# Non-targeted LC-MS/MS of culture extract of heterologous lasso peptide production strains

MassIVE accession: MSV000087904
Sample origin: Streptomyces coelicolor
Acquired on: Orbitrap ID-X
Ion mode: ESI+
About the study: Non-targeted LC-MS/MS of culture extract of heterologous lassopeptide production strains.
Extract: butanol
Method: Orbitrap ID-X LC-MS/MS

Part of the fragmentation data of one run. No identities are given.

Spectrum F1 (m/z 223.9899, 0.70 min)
{"x": [134.9991, 190.9893, 218.9846, 162.9941, 153.0096, 116.9882, 55.9346, 59.0305, 84.9598, 92.0945, 105.0038],
 "relInt": [100, 98, 98, 85, 47, 14, 12, 6, 6, 5, 5]}

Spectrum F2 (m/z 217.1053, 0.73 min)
{"x": [217.1055, 84.9597, 80.9477, 102.9705],
 "relInt": [100, 41, 16, 7]}

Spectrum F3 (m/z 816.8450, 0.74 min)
{"x": [226.9518, 272.9449, 408.9199, 158.9642, 90.9767, 340.9321, 204.9573, 362.9263, 476.9055, 430.9137, 544.8910],
 "relInt": [100, 74, 44, 43, 32, 14, 12, 10, 7, 5, 4]}

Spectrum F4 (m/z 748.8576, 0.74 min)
{"x": [226.9519, 272.9451, 90.9767, 158.9643, 408.9202, 340.9322, 204.9575, 362.9259, 476.9051, 430.9142],
 "relInt": [100, 79, 62, 50, 35, 16, 15, 6, 3, 3]}

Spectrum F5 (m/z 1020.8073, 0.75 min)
{"x": [226.9518, 272.9449, 408.9200, 158.9643, 430.9141, 362.9256, 476.9049, 544.8925, 340.9321, 612.8783, 498.8982, 204.9570, 680.8641, 566.8876, 338.2103],
 "relInt": [100, 48, 41, 37, 25, 20, 15, 14, 12, 11, 5, 4, 4, 3, 2]}

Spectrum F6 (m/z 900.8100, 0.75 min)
{"x": [288.9224, 424.8976, 220.9345, 226.9518, 492.8840, 356.9096, 158.9639, 560.8703, 362.9261, 430.9136],
 "relInt": [100, 39, 22, 15, 11, 10, 6, 6, 4, 3]}

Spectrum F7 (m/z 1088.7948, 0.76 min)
{"x": [226.9517, 158.9640, 430.9156, 362.9268, 272.9453, 408.9209, 612.8818, 566.8915, 498.9022, 544.8964, 476.9080, 634.8765, 340.9326, 680.8700, 227.9550, 702.8623, 770.8507, 228.9566],
 "relInt": [100, 40, 29, 24, 22, 16, 9, 9, 8, 8, 6, 6, 5, 4, 4, 4, 3, 3]}

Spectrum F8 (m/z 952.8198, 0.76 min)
{"x": [226.9516, 272.9445, 158.9639, 408.9187, 362.9255, 430.9130, 340.9321, 476.9067, 544.8914, 204.9571, 612.8791, 918.5266, 312.9009, 498.8946, 381.0724, 298.0492],
 "relInt": [100, 62, 41, 39, 20, 16, 13, 12, 8, 7, 4, 4, 4, 4, 3, 3]}

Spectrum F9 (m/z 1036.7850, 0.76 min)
{"x": [288.9235, 226.9524, 424.8988, 158.9644, 220.9350, 560.8732, 492.8881, 356.9088, 218.9202, 628.8610, 362.9312, 430.9168, 422.8856, 696.8463, 606.4285, 802.2704, 225.8957, 152.0881],
 "relInt": [100, 56, 48, 23, 22, 20, 19, 13, 12, 9, 9, 8, 6, 6, 5, 5, 4, 4]}

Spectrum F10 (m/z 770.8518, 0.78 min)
{"x": [216.9235, 206.8945, 256.8216, 392.7971, 264.8534, 390.8000, 254.8248, 382.7685, 196.8655, 208.8913, 266.8509, 450.7567, 440.7303, 198.8630, 380.7708, 508.7120, 448.7568, 96.9218],
 "relInt": [100, 60, 56, 35, 34, 33, 33, 32, 30, 24, 21, 21, 19, 18, 18, 15, 14, 13]}

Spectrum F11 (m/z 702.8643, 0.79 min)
{"x": [274.0385, 525.0869, 585.0453, 276.0368, 527.0853, 583.0469, 274.0020, 275.0404, 587.0385],
 "relInt": [100, 22, 15, 13, 8, 7, 5, 3, 2]}

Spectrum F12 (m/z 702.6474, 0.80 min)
{"x": [274.0384, 525.0873, 276.0363, 585.0450, 527.0861, 275.0416, 274.0021, 583.0475, 273.9867, 526.0895],
 "relInt": [100, 20, 14, 11, 7, 6, 5, 4, 3, 2]}

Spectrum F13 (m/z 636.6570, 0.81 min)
{"x": [274.0348, 290.0087, 268.0265, 525.0793, 252.0524, 275.0387, 291.0099, 432.8038, 170.1558, 229.0283],
 "relInt": [100, 62, 52, 17, 14, 5, 5, 4, 3, 3]}

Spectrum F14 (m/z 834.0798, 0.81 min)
{"x": [252.0512, 268.0253, 270.0231, 481.1147, 230.0693, 254.0485, 269.0289, 253.0538, 274.0330, 483.1118, 482.1185, 497.0864, 459.1337, 499.0869, 710.1721, 525.0766, 583.0333, 147.0757],
 "relInt": [100, 97, 35, 29, 17, 13, 12, 11, 10, 9, 7, 7, 5, 4, 4, 4, 3, 2]}

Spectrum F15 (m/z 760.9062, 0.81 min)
{"x": [230.0701, 459.1328, 252.0522, 352.0851, 303.0596, 240.9480, 608.3939, 126.8692, 98.1329],
 "relInt": [100, 24, 16, 8, 4, 4, 4, 3, 3]}

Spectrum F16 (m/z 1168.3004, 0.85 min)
{"x": [252.0516, 481.1136, 710.1755, 230.0696],
 "relInt": [100, 50, 44, 4]}

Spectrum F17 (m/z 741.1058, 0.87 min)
{"x": [481.0336, 512.0524, 463.0235, 302.0057, 230.0739, 433.0136, 283.9955, 464.0278, 252.0534, 182.0501, 416.0102, 480.9501, 414.9948, 139.0521, 375.8039, 513.0573, 511.9108, 470.2926],
 "relInt": [100, 95, 51, 29, 21, 13, 9, 7, 7, 5, 4, 4, 4, 4, 4, 3, 3, 3]}

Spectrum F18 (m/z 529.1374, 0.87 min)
{"x": [230.0698, 282.0649, 138.0222, 212.0593, 126.0222, 252.0542, 164.0380],
 "relInt": [100, 28, 20, 6, 5, 3, 3]}

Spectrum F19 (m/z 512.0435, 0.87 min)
{"x": [230.0696, 283.0677, 282.0647, 231.0725, 283.9891, 138.0219, 252.0537, 302.0000, 253.0564, 481.0219, 182.0485, 463.0117, 126.0218, 212.0588, 266.0704, 139.0249, 213.0624, 136.0755],
 "relInt": [100, 82, 59, 37, 30, 26, 16, 15, 12, 10, 9, 9, 6, 5, 4, 3, 3, 3]}

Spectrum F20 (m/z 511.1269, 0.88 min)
{"x": [282.0648, 230.0697, 252.0535, 138.0220, 212.0587, 126.0222, 164.0374, 222.0436, 206.0488, 136.0617, 234.0436],
 "relInt": [100, 72, 22, 17, 5, 3, 3, 3, 3, 3, 2]}

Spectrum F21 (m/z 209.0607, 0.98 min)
{"x": [135.0234, 123.0233, 105.0127, 117.0127, 133.0077, 173.0392, 209.0608, 78.9971, 161.0392, 149.0392, 153.0341, 147.0234, 114.9975, 97.0075, 137.0392, 70.0652, 144.9584, 121.0074],
 "relInt": [100, 65, 43, 26, 16, 9, 8, 8, 8, 6, 6, 6, 4, 4, 3, 3, 3, 2]}

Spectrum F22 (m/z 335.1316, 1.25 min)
{"x": [157.0176, 175.0281, 335.1332, 205.0389, 158.9976, 187.0284, 191.0005, 273.0652, 247.0505, 171.0636, 193.0003, 131.0016, 131.9743, 160.0063, 112.9908, 84.0808, 140.9875, 157.9901],
 "relInt": [100, 85, 62, 41, 27, 21, 18, 17, 16, 15, 12, 11, 10, 10, 9, 8, 8, 7]}

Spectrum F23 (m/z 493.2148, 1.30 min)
{"x": [138.0559, 144.0667, 126.0558, 102.0556, 84.0449, 129.0667, 116.0716, 301.1432, 273.1120, 168.0669, 329.1380, 186.0777, 147.0775, 232.8945],
 "relInt": [100, 67, 64, 63, 55, 46, 42, 32, 23, 22, 19, 19, 11, 6]}

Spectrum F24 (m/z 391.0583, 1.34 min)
{"x": [149.0236, 170.9981, 117.0547, 173.0138, 115.9794, 172.0061, 217.0039, 157.9902, 127.0079, 145.9663, 189.9931, 201.9930, 128.9509, 155.9743, 171.9823, 130.9665, 189.0089, 232.0406],
 "relInt": [100, 67, 58, 33, 29, 26, 25, 22, 20, 20, 18, 16, 15, 15, 14, 14, 13, 13]}

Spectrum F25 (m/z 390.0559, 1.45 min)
{"x": [238.9947, 317.0273, 254.0177, 299.0166, 226.0049, 300.0251, 282.0135, 129.9713, 163.9773, 233.9830, 253.9886, 211.9777, 318.0350, 223.0167, 133.9665, 330.0357, 284.9995, 161.9979],
 "relInt": [100, 72, 32, 26, 25, 25, 23, 13, 12, 12, 11, 11, 11, 10, 9, 7, 6, 6]}

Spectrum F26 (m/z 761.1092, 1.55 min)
{"x": [396.9847, 325.0001, 254.9570, 156.9127, 414.9895, 238.9415, 408.0087, 333.0906, 92.0112],
 "relInt": [100, 64, 41, 14, 12, 12, 12, 11, 6]}

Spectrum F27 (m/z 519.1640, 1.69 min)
{"x": [267.0779, 159.0279, 275.0758, 203.0794],
 "relInt": [100, 52, 32, 17]}

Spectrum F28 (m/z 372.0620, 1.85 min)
{"x": [84.0812, 281.0251, 144.1030, 254.0374, 294.0331, 296.0129, 226.0059, 191.0828, 298.0266, 282.0329, 208.0311, 299.0350, 231.0213, 268.0186, 112.0766, 281.0573, 72.9963, 215.0701],
 "relInt": [100, 71, 58, 36, 26, 17, 16, 7, 7, 7, 6, 5, 4, 4, 4, 3, 3, 3]}

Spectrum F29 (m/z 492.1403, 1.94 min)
{"x": [362.0786, 202.1078, 247.0510, 274.0386, 291.0416, 273.0310, 492.1427, 292.0495, 344.0683, 243.0197, 403.0952, 314.0573, 260.0098, 256.0277, 474.1320, 215.0249, 289.0132, 233.0229],
 "relInt": [100, 95, 94, 64, 53, 50, 50, 41, 40, 38, 33, 32, 28, 26, 26, 23, 19, 19]}

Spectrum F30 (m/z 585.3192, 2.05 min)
{"x": [585.3189, 385.2032, 467.2080, 368.1761, 439.2135, 425.1982, 278.9542, 422.9926, 296.9637, 379.0022, 285.1028, 279.9567, 336.9912, 421.9894, 303.1133, 468.2752, 377.9991, 568.2918],
 "relInt": [100, 47, 32, 29, 20, 19, 14, 13, 9, 8, 8, 7, 5, 5, 4, 4, 4, 4]}
